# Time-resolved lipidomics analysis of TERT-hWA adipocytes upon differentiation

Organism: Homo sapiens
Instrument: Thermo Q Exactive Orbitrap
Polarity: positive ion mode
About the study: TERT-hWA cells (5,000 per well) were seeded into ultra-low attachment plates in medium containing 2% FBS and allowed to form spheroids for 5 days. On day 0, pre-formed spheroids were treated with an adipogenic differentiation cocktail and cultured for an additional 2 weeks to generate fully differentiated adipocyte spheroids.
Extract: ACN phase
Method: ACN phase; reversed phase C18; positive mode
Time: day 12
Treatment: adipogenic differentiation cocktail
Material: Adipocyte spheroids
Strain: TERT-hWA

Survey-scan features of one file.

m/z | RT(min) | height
782.8088 | 32.84 | 3.8e4
285.0489 | 32.84 | 3.4e4
252.1601 | 32.84 | 3.0e4
952.8226 | 32.84 | 2.6e4
850.7979 | 32.84 | 2.5e4
442.8706 | 32.88 | 9.4e4
306.8953 | 32.88 | 9.0e4
510.8583 | 32.88 | 8.1e4
578.8457 | 32.88 | 6.5e4
646.8330 | 32.88 | 5.2e4
714.8210 | 32.88 | 4.4e4
308.8908 | 32.88 | 3.6e4
376.8782 | 32.88 | 3.0e4
512.8536 | 32.88 | 3.0e4
580.8410 | 32.88 | 2.8e4
860.7689 | 32.88 | 1.8e4
374.8829 | 32.92 | 7.3e4
444.8659 | 32.92 | 3.6e4
266.1016 | 32.92 | 2.6e4
303.8978 | 32.92 | 2.3e4
656.8083 | 32.92 | 2.0e4
644.8336 | 32.92 | 1.7e4
573.8505 | 32.92 | 1.5e4
274.9427 | 32.92 | 1.5e4
575.8490 | 32.92 | 1.2e4
714.7788 | 32.97 | 3.5e4
562.8188 | 32.97 | 3.3e4
448.8273 | 32.97 | 3.2e4
516.8152 | 32.97 | 2.8e4
630.8066 | 32.97 | 2.6e4
698.7936 | 32.97 | 2.6e4
782.7654 | 32.97 | 2.6e4
850.7527 | 32.97 | 2.5e4
918.7386 | 32.97 | 2.1e4
584.8027 | 32.97 | 2.0e4
439.8735 | 32.97 | 1.9e4
766.7802 | 32.97 | 1.9e4
652.7898 | 32.97 | 1.8e4
822.8008 | 32.97 | 1.8e4
437.8753 | 32.97 | 1.8e4
890.7875 | 32.97 | 1.7e4
371.8856 | 32.97 | 1.5e4
902.7535 | 32.97 | 1.5e4
369.8875 | 32.97 | 1.4e4
534.8672 | 32.97 | 1.4e4
466.8792 | 32.97 | 1.3e4
370.8781 | 32.97 | 1.1e4
578.8041 | 33.02 | 5.4e4
414.8780 | 33.02 | 5.3e4
646.7918 | 33.02 | 4.6e4
482.8654 | 33.02 | 4.2e4
494.8308 | 33.02 | 4.1e4
550.8523 | 33.02 | 3.9e4
618.8396 | 33.02 | 3.2e4
628.8601 | 33.02 | 2.9e4
686.8268 | 33.02 | 2.7e4
696.8474 | 33.02 | 2.6e4
754.8135 | 33.02 | 2.2e4
273.9461 | 33.02 | 1.7e4
770.7927 | 33.02 | 1.6e4
302.8918 | 33.02 | 1.4e4
398.8919 | 33.02 | 1.4e4
341.9338 | 33.02 | 1.4e4
564.8160 | 33.02 | 1.3e4
760.7704 | 33.02 | 1.2e4
453.8623 | 33.02 | 9.3e3
510.8163 | 33.06 | 8.2e4
316.8701 | 33.06 | 3.8e4
380.8395 | 33.06 | 3.0e4
652.7492 | 33.06 | 1.9e4
458.8020 | 33.06 | 1.7e4
720.7363 | 33.06 | 1.6e4
636.7629 | 33.06 | 1.5e4
704.7508 | 33.06 | 1.3e4
526.7900 | 33.06 | 1.3e4
346.8895 | 33.11 | 5.6e4
702.8054 | 33.11 | 2.5e4
312.8520 | 33.11 | 2.2e4
390.8143 | 33.11 | 1.7e4
386.7960 | 33.11 | 1.6e4
692.7822 | 33.11 | 1.3e4
280.8988 | 33.11 | 1.3e4
454.7838 | 33.11 | 1.2e4
776.7503 | 33.11 | 1.1e4
330.9038 | 33.11 | 1.1e4
312.1662 | 33.11 | 1.1e4
420.8343 | 33.15 | 3.3e4
488.8205 | 33.15 | 2.2e4
584.7613 | 33.15 | 2.1e4
404.8487 | 33.15 | 1.3e4
377.8416 | 33.15 | 1.1e4
472.8367 | 33.15 | 1.1e4
844.7355 | 33.15 | 1.0e4
656.7481 | 33.15 | 8.9e3
658.7059 | 33.15 | 8.8e3
348.8260 | 33.15 | 8.4e3
352.8458 | 33.20 | 4.1e4
574.7322 | 33.20 | 1.1e4
262.9162 | 33.20 | 9.7e3
348.8867 | 33.20 | 9.5e3
445.8301 | 33.20 | 9.1e3
606.8672 | 33.20 | 8.0e3
270.9717 | 33.24 | 2.8e4
476.8484 | 33.24 | 1.7e4
472.7953 | 33.24 | 1.4e4
646.7296 | 33.24 | 1.3e4
408.8603 | 33.24 | 1.2e4
278.9016 | 33.29 | 6.6e4
470.8916 | 33.29 | 1.5e4
285.8912 | 33.29 | 1.3e4
612.8233 | 33.29 | 1.1e4
398.8127 | 33.29 | 1.1e4
442.8837 | 33.29 | 9.8e3
329.3252 | 33.29 | 9.3e3
402.9035 | 33.34 | 2.0e4
714.7190 | 33.34 | 1.1e4
482.8033 | 33.34 | 1.0e4
330.8636 | 33.38 | 3.2e4
544.8355 | 33.38 | 1.3e4
660.6846 | 33.38 | 1.1e4
309.8546 | 33.38 | 9.8e3
258.9302 | 33.43 | 1.4e4
366.2497 | 33.43 | 1.1e4
404.8081 | 33.43 | 1.0e4
358.2231 | 33.43 | 9.9e3
704.6491 | 33.47 | 1.1e4
298.2468 | 33.47 | 9.7e3
497.8327 | 33.47 | 9.3e3
688.6825 | 33.47 | 9.2e3
251.9407 | 33.47 | 9.0e3
334.9157 | 33.52 | 1.4e4
282.2079 | 33.52 | 9.9e3
381.8995 | 33.52 | 9.8e3
292.9428 | 33.56 | 1.4e4
362.2546 | 33.56 | 8.6e3
258.2435 | 33.61 | 1.1e4
329.8889 | 33.61 | 9.8e3
464.2870 | 33.61 | 9.3e3
355.2893 | 33.61 | 8.2e3
254.1758 | 33.61 | 8.2e3
302.1605 | 33.61 | 7.9e3
439.8300 | 33.66 | 1.7e4
498.7831 | 33.66 | 1.5e4
315.2731 | 33.66 | 1.3e4
622.7384 | 33.66 | 1.2e4
360.9062 | 33.66 | 1.2e4
476.3079 | 33.66 | 1.0e4
638.7025 | 33.70 | 1.0e4
279.0330 | 33.75 | 1.3e4
376.8214 | 33.75 | 1.3e4
726.6317 | 33.75 | 1.2e4
346.0326 | 33.75 | 8.5e3
486.7583 | 33.75 | 8.4e3
433.8202 | 33.79 | 1.0e4
260.0019 | 33.79 | 9.2e3
618.7765 | 33.79 | 8.6e3
634.7579 | 33.84 | 1.2e4
556.7079 | 33.84 | 1.2e4
526.7288 | 33.84 | 1.0e4
624.7331 | 33.84 | 9.9e3
418.2451 | 33.84 | 8.4e3
578.6902 | 33.88 | 1.0e4
356.8494 | 33.88 | 9.8e3
442.7535 | 33.88 | 8.5e3
302.9219 | 33.88 | 7.6e3
342.9634 | 33.93 | 1.3e4
416.9077 | 33.93 | 1.2e4
283.8673 | 33.93 | 1.1e4
283.1538 | 33.93 | 9.7e3
389.9466 | 33.93 | 9.3e3
368.2652 | 33.97 | 1.2e4
504.7462 | 33.97 | 1.2e4
341.8620 | 33.97 | 1.1e4
282.1920 | 33.97 | 1.0e4
526.7673 | 33.97 | 9.9e3
600.6724 | 33.97 | 9.8e3
373.9002 | 33.97 | 9.3e3
316.9294 | 33.97 | 9.1e3
255.9447 | 33.97 | 8.9e3
566.7706 | 34.02 | 1.6e4
316.0027 | 34.02 | 9.2e3
255.1225 | 34.02 | 8.4e3
428.7973 | 34.06 | 1.1e4
702.7445 | 34.06 | 1.1e4
414.7761 | 34.11 | 1.1e4
446.7661 | 34.11 | 1.0e4
514.7556 | 34.15 | 1.0e4
354.9365 | 34.15 | 9.9e3
409.8493 | 34.20 | 1.1e4
307.2475 | 34.20 | 9.5e3
265.1807 | 34.20 | 9.1e3
302.1600 | 34.20 | 9.0e3
334.2594 | 34.20 | 8.8e3
296.8746 | 34.24 | 1.0e4
356.2440 | 34.24 | 1.0e4
400.1684 | 34.24 | 9.9e3
338.2180 | 34.24 | 9.2e3
310.2748 | 34.24 | 9.0e3
630.7477 | 34.29 | 1.3e4
280.1756 | 34.29 | 1.1e4
268.1401 | 34.29 | 1.1e4
337.8906 | 34.29 | 9.4e3
568.7146 | 34.29 | 9.0e3
304.3005 | 34.33 | 1.4e4
315.9088 | 34.33 | 1.3e4
337.3148 | 34.33 | 1.0e4
372.2390 | 34.33 | 9.7e3
347.9656 | 34.38 | 1.2e4
282.1707 | 34.42 | 1.1e4
313.1624 | 34.47 | 8.4e3
270.1707 | 34.56 | 1.0e4
594.7158 | 34.56 | 8.8e3
267.1209 | 34.60 | 1.0e4
550.7875 | 34.69 | 1.2e4
376.2701 | 34.69 | 1.0e4
380.8390 | 34.74 | 8.3e3
